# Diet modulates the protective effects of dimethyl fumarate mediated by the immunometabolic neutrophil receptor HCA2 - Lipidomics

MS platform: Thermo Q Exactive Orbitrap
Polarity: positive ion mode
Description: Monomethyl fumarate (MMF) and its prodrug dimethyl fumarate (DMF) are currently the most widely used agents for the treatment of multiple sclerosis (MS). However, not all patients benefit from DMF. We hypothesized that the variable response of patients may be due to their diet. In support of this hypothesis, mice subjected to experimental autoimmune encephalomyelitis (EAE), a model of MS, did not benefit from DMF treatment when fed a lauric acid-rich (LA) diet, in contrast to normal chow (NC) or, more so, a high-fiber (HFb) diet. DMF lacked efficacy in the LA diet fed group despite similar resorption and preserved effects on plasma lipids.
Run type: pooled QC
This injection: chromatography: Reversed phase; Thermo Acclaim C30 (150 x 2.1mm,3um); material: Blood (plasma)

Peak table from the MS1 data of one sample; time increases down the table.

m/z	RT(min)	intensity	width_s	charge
691.540	6.48	2.6e5	11	1
752.524	6.50	1.7e5	15	1
944.971	6.50	1.3e5	24	-
626.217	6.52	3.5e5	9	1
576.467	6.55	2.4e5	10	1
620.431	6.55	1.7e5	10	1
913.942	6.59	1.5e5	57	3
899.267	6.59	1.3e5	63	3
592.471	6.61	2.0e5	13	1
884.591	6.61	1.2e5	41	3
828.556	6.64	4.6e5	15	1
479.372	6.67	5.9e5	10	1
594.450	6.67	5.0e5	13	1
447.345	6.69	7.4e5	24	1
717.556	6.69	5.0e5	11	1
567.439	6.69	2.7e5	13	1
562.484	6.69	1.4e5	14	1
739.538	6.69	1.3e5	10	-
885.261	6.71	1.3e5	40	-
1215.770	6.73	1.2e5	11	-
1261.766	6.76	1.3e5	10	1
469.329	6.78	9.9e5	8	1
878.571	6.78	5.8e5	12	1
566.455	6.78	3.0e5	15	1
832.514	6.83	1.4e5	11	1
599.429	6.87	1.6e5	10	1
1247.758	6.87	1.2e5	13	1
728.523	6.92	4.4e5	23	1
773.552	6.92	2.7e5	16	-
806.887	6.92	1.7e5	11	1
469.365	6.94	2.2e5	10	1
802.595	6.94	1.9e5	18	-
697.525	6.97	3.1e6	12	1
765.513	6.97	4.2e5	12	1
801.597	6.97	2.0e5	14	-
512.467	6.97	1.4e5	13	1
791.876	6.97	1.4e5	17	3
833.499	6.97	1.4e5	10	1
901.487	6.97	1.3e5	12	1
778.537	6.99	5.0e6	13	1
800.519	6.99	6.3e5	16	1
772.549	6.99	5.4e5	16	-
822.564	6.99	1.7e5	27	1
868.509	6.99	1.6e5	12	1
810.527	7.02	3.4e5	9	1
788.547	7.02	3.3e5	9	1
777.200	7.02	1.7e5	19	1
480.277	7.02	1.3e5	12	-
878.517	7.02	1.2e5	6	-
946.503	7.02	1.2e5	8	-
783.594	7.04	2.8e5	9	1
748.548	7.04	2.1e5	17	1
1213.751	7.04	1.2e5	15	1
498.287	7.04	1.2e5	8	-
1210.811	7.06	3.6e6	10	1
1215.766	7.06	2.5e6	10	1
1231.740	7.06	1.5e6	10	1
516.425	7.06	3.0e5	9	1
1251.837	7.06	1.8e5	12	-
1208.795	7.06	1.7e5	12	1
1372.793	7.10	3.9e6	9	1
1394.775	7.10	2.2e6	9	1
1389.820	7.10	1.5e6	9	1
521.380	7.10	6.2e5	9	1
1416.756	7.10	5.4e5	11	1
768.475	7.10	4.9e5	15	1
608.464	7.10	4.3e5	14	1
1252.835	7.10	3.7e5	11	1
719.873	7.10	3.1e5	11	2
1226.805	7.10	2.8e5	11	1
1484.743	7.10	2.7e5	11	1
830.556	7.10	2.7e5	23	-
599.502	7.10	2.1e5	11	1
777.869	7.10	2.0e5	15	-
1501.733	7.10	1.4e5	11	1
700.488	7.12	2.9e6	13	1
705.553	7.12	9.8e5	10	1
944.537	7.12	3.2e5	12	1
727.535	7.12	2.1e5	11	-
826.534	7.16	2.1e6	16	1
494.565	7.16	1.7e6	9	1
798.563	7.16	5.9e5	18	1
894.522	7.16	3.8e5	20	1
776.573	7.16	1.8e5	33	-
739.513	7.16	1.7e5	14	1
683.547	7.16	1.3e5	9	-
820.545	7.16	1.3e5	18	-
874.556	7.19	2.0e6	12	1
791.527	7.19	8.2e5	12	1
896.537	7.19	4.5e5	11	1
859.515	7.19	2.5e5	12	1
808.516	7.19	1.9e5	14	-
664.465	7.19	1.7e5	13	1
995.491	7.19	1.7e5	11	1
762.525	7.19	1.5e5	16	3
1090.524	7.19	1.2e5	11	1
726.504	7.23	1.6e6	14	1
927.502	7.23	2.3e5	14	1
747.850	7.23	2.2e5	18	3
647.503	7.23	2.1e5	10	1
1191.697	7.23	1.2e5	10	1
863.552	7.23	1.2e5	14	1
719.568	7.23	1.2e5	10	1
794.492	7.25	3.2e5	16	1
597.487	7.25	2.6e5	11	1
634.480	7.25	2.3e5	14	1
1169.714	7.25	2.2e5	11	1
1430.835	7.25	2.0e5	10	1
880.584	7.25	1.5e5	11	1
759.513	7.25	1.3e5	15	1
813.539	7.25	1.2e5	11	-
1452.815	7.25	1.1e5	10	-
1153.720	7.30	1.5e5	9	1
1105.696	7.30	1.3e5	8	1
776.519	7.33	2.4e6	13	1
844.507	7.33	6.3e5	13	1
694.523	7.33	2.9e5	12	1
801.597	7.33	2.7e5	12	1
733.175	7.33	2.1e5	17	3
912.496	7.33	1.4e5	20	1
829.679	7.35	1.4e5	19	-
861.496	7.35	1.3e5	21	1
718.834	7.38	2.4e5	12	3
850.593	7.38	1.3e5	24	1
1212.791	7.40	1.8e5	10	1
1217.746	7.40	1.5e5	9	1
774.563	7.42	1.3e6	14	1
924.269	7.45	1.4e6	10	1
988.525	7.45	3.5e5	15	1
830.650	7.45	2.7e5	13	-
796.545	7.45	2.3e5	16	1
590.480	7.45	2.3e5	10	1
718.499	7.45	2.1e5	19	1
830.634	7.45	1.6e5	12	-
1069.234	7.45	1.5e5	22	2
608.464	7.47	4.8e6	13	1
920.538	7.47	1.4e6	12	1
870.522	7.47	1.4e6	15	1
630.446	7.47	8.0e5	15	1
937.528	7.47	3.0e5	11	-
938.507	7.47	2.8e5	16	1
868.524	7.47	2.4e5	13	1
1056.513	7.47	2.1e5	12	1
1006.496	7.47	2.0e5	15	-
860.491	7.47	2.0e5	12	-
573.487	7.47	1.7e5	12	1
1124.501	7.47	1.7e5	12	1
1074.484	7.47	1.3e5	15	1
760.199	7.50	5.9e5	9	1
677.558	7.50	3.7e5	14	1
742.537	7.50	3.5e5	15	1
818.508	7.50	2.5e5	14	1
784.566	7.50	1.8e5	12	-
689.149	7.50	1.8e5	17	-
1046.720	7.50	1.8e5	16	2
810.598	7.50	1.7e5	18	-
910.508	7.50	1.7e5	12	1
1097.520	7.50	1.5e5	11	-
703.824	7.50	1.4e5	23	3
884.536	7.50	1.3e5	17	-
889.619	7.50	1.3e5	12	1
693.445	7.50	1.3e5	14	-
848.575	7.50	1.2e5	16	1
839.602	7.50	1.2e5	13	-
820.506	7.54	1.8e6	14	1
429.372	7.54	1.0e6	14	1
727.574	7.54	6.8e5	16	1
798.563	7.54	6.3e5	14	1
837.495	7.54	3.3e5	21	-
749.555	7.54	2.1e5	15	-
810.478	7.54	2.1e5	14	1
1024.467	7.54	2.1e5	10	1
1119.503	7.54	1.5e5	10	1
834.522	7.54	1.5e5	12	-
623.502	7.56	1.2e6	11	1
1474.839	7.56	3.7e5	10	1
905.516	7.56	3.4e5	9	-
768.495	7.56	3.3e5	11	1
800.577	7.56	3.2e5	23	-
900.558	7.56	3.1e5	11	1
1491.867	7.56	3.0e5	9	1
1024.706	7.56	3.0e5	9	2
888.491	7.56	2.9e5	14	1
445.367	7.56	2.8e5	12	1
839.553	7.56	2.6e5	12	-
1496.820	7.56	2.6e5	9	1
956.479	7.56	2.5e5	14	-
787.602	7.56	2.0e5	40	-
485.359	7.56	1.4e5	10	-
780.613	7.56	1.3e5	15	-
1092.456	7.56	1.2e5	10	-
738.646	7.60	3.9e5	13	1
689.482	7.60	1.6e5	16	3
789.586	7.60	1.3e5	12	-
805.556	7.65	3.8e6	14	-
824.578	7.65	2.3e5	44	-
895.524	7.65	1.2e5	10	-
721.585	7.67	1.2e6	12	1
826.534	7.67	1.1e6	16	-
809.682	7.67	5.7e5	12	1
1227.754	7.67	4.0e5	12	1
700.232	7.67	3.4e5	9	-
1249.738	7.67	3.2e5	9	1
786.599	7.67	2.9e5	64	-
497.383	7.67	1.7e5	11	-
711.540	7.71	3.8e6	12	1
846.521	7.71	3.7e6	18	1
792.552	7.71	3.2e6	12	1
803.602	7.71	8.4e5	12	1
880.582	7.71	7.9e5	14	1
756.481	7.71	6.2e5	19	-
519.364	7.71	5.6e5	9	1
814.534	7.71	5.5e5	11	1
914.508	7.71	5.4e5	15	1
982.495	7.71	4.9e5	15	1
743.567	7.71	4.6e5	12	-
756.496	7.71	4.0e5	19	-
514.409	7.71	3.8e5	9	-
825.585	7.71	3.4e5	15	-
1002.693	7.71	3.1e5	20	2
701.233	7.71	2.5e5	11	1
831.658	7.71	2.4e5	16	1
788.520	7.71	2.1e5	13	-
838.496	7.71	2.0e5	28	-
1118.473	7.71	1.9e5	16	-
1537.098	7.71	1.6e5	16	-
835.601	7.71	1.3e5	16	-
465.357	7.71	1.3e5	7	-
981.181	7.74	3.8e5	21	2
836.494	7.74	3.3e5	16	-
804.043	7.74	3.2e5	13	-
815.598	7.74	2.9e5	19	-
738.504	7.74	2.6e5	12	1
1003.695	7.74	2.5e5	23	-
1050.483	7.74	2.4e5	17	1
1145.520	7.74	2.3e5	16	1
1558.077	7.74	2.0e5	18	-
1652.079	7.74	1.8e5	7	-
1022.480	7.74	1.5e5	13	-
814.603	7.74	1.4e5	16	-
674.807	7.74	1.2e5	17	3
844.523	7.77	1.4e6	15	1
806.646	7.77	1.1e6	13	1
1584.095	7.77	1.0e6	12	1
1634.111	7.77	9.6e5	9	1
806.631	7.77	9.4e5	14	-
794.509	7.77	6.7e5	18	1
1612.126	7.77	6.6e5	9	1
863.510	7.77	6.5e5	16	-
865.619	7.77	5.5e5	15	1
910.549	7.77	4.4e5	13	1
806.669	7.77	4.3e5	13	-
549.487	7.77	3.6e5	16	1
1168.485	7.77	3.1e5	13	-
1534.079	7.77	3.1e5	13	1
981.513	7.77	2.9e5	9	-
1195.535	7.77	2.9e5	13	1
607.388	7.77	2.5e5	9	-
1173.550	7.77	2.3e5	13	1
769.476	7.77	1.8e5	16	-
921.465	7.77	1.4e5	9	-
831.497	7.77	1.2e5	11	-
964.523	7.80	1.2e6	13	1
913.526	7.80	9.9e5	15	-
1562.113	7.80	8.3e5	13	1
734.575	7.80	7.6e5	9	1
1032.511	7.80	7.0e5	13	1
886.507	7.80	5.7e5	15	1
692.522	7.80	5.6e5	16	1
554.513	7.80	5.1e5	9	1
572.523	7.80	4.6e5	9	-
1100.498	7.80	4.2e5	13	1
829.048	7.80	3.7e5	11	-
815.551	7.80	3.3e5	9	-
640.585	7.80	2.9e5	9	1
1512.097	7.80	2.8e5	12	1
1206.321	7.80	2.6e5	13	1
954.497	7.80	2.4e5	9	1
864.618	7.80	2.3e5	19	-
1151.571	7.80	2.1e5	9	-
1123.535	7.80	1.8e5	16	-
1114.513	7.80	1.6e5	11	-
383.330	7.80	1.5e5	194	-
720.465	7.80	1.4e5	14	-
1181.316	7.80	1.3e5	16	2
928.526	7.80	1.2e5	13	-
818.567	7.83	1.6e6	21	1
980.681	7.83	4.1e5	16	1
959.168	7.83	3.3e5	21	-
1559.079	7.83	1.9e5	18	-
978.538	7.83	1.7e5	14	-
940.562	7.83	1.3e5	9	-
764.557	7.86	1.0e6	12	1
1710.057	7.86	3.4e5	13	-
1608.092	7.86	2.6e5	19	1
714.504	7.86	1.3e5	12	-
971.483	7.89	1.4e6	10	1
741.551	7.89	7.7e5	13	1
1688.074	7.89	4.2e5	18	-
1107.456	7.89	3.5e5	10	1
988.473	7.89	3.1e5	8	1
937.155	7.89	3.1e5	24	2
1270.480	7.89	2.4e5	8	-
1666.088	7.89	2.4e5	10	-
639.494	7.89	2.2e5	8	-
1638.058	7.89	2.1e5	6	-
1056.461	7.89	1.7e5	6	-
1243.431	7.89	1.6e5	6	-
881.513	7.92	5.0e6	10	1
903.495	7.92	3.3e6	10	1
719.568	7.92	3.1e6	13	1
859.531	7.92	2.2e6	13	1
1039.469	7.92	7.4e5	10	1
1784.000	7.92	3.6e5	8	1
1740.036	7.92	3.3e5	8	1
1762.019	7.92	3.2e5	6	1
1175.444	7.92	2.7e5	8	-
1226.515	7.92	2.2e5	6	-
1204.535	7.92	1.4e5	6	-
313.273	7.92	1.2e5	6	-
960.169	7.92	1.2e5	10	-
958.665	7.94	3.8e5	28	1
775.569	7.94	2.3e5	13	-
1663.072	7.97	7.2e5	13	1
1641.089	7.97	6.5e5	10	1
1685.053	7.97	5.6e5	10	1
724.631	7.97	5.3e5	13	1
817.049	7.97	2.9e5	13	-
1144.487	7.97	2.7e5	15	-
802.592	7.97	2.7e5	35	-
1182.321	7.97	2.2e5	10	2
1090.516	7.97	1.8e5	15	-
746.612	7.97	1.2e5	10	-
586.437	7.99	4.5e6	12	1
718.537	7.99	1.2e6	15	1
608.419	7.99	1.0e6	12	1
530.374	7.99	8.3e5	12	1
1610.109	7.99	7.1e5	13	1
738.541	7.99	5.9e5	13	1
1538.114	7.99	5.5e5	13	1
1087.685	7.99	3.8e5	10	1
631.495	7.99	3.4e5	12	-
782.451	7.99	3.1e5	14	-
1207.832	7.99	3.0e5	12	-
1149.552	7.99	3.0e5	15	1
1194.822	7.99	2.8e5	7	-
914.639	7.99	2.7e5	20	2
792.042	7.99	2.7e5	13	-
1127.570	7.99	2.1e5	12	1
1753.042	7.99	1.8e5	7	-
1025.502	7.99	1.8e5	19	-
790.571	7.99	1.8e5	19	-
916.564	7.99	1.6e5	14	-
624.391	7.99	1.4e5	17	-
902.573	8.04	3.9e6	12	1
1586.109	8.04	3.4e6	12	1
1564.127	8.04	2.4e6	12	1
907.529	8.04	2.3e6	12	1
820.524	8.04	2.1e6	14	1
889.526	8.04	1.7e6	14	1
940.524	8.04	1.5e6	14	1
885.547	8.04	1.4e6	10	1
929.510	8.04	1.4e6	14	1
841.617	8.04	9.7e5	14	1
1560.095	8.04	8.6e5	12	1
805.052	8.04	7.6e5	14	1
862.507	8.04	7.3e5	14	-
1195.330	8.04	7.1e5	10	2
1008.511	8.04	6.9e5	17	1
1711.069	8.04	6.3e5	10	1
1076.500	8.04	5.6e5	15	1
745.477	8.04	5.5e5	12	1
1689.086	8.04	5.4e5	14	1
997.501	8.04	4.5e5	14	1
1171.533	8.04	4.3e5	14	1
864.513	8.04	4.2e5	33	1
911.614	8.04	4.0e5	14	1
715.574	8.04	3.8e5	15	1
1654.094	8.04	3.8e5	10	-
474.312	8.04	3.7e5	12	-
1667.101	8.04	3.6e5	15	1
840.620	8.04	3.4e5	15	-
760.585	8.04	2.8e5	24	-
794.059	8.04	2.7e5	12	-
936.653	8.04	2.5e5	22	-
954.540	8.04	2.4e5	15	-
957.513	8.04	2.1e5	15	1
1022.528	8.04	2.1e5	14	1
536.164	8.04	2.0e5	12	-
850.591	8.04	1.9e5	15	-
1036.911	8.04	1.9e5	11	-
518.959	8.04	1.7e5	14	2
1133.476	8.04	1.7e5	12	-
740.520	8.04	1.7e5	17	1
1093.490	8.04	1.5e5	14	-
852.558	8.09	2.4e6	12	1
878.566	8.09	2.2e6	25	1
790.534	8.09	1.3e6	12	1
664.527	8.09	5.7e5	15	1
810.598	8.09	4.2e5	14	1
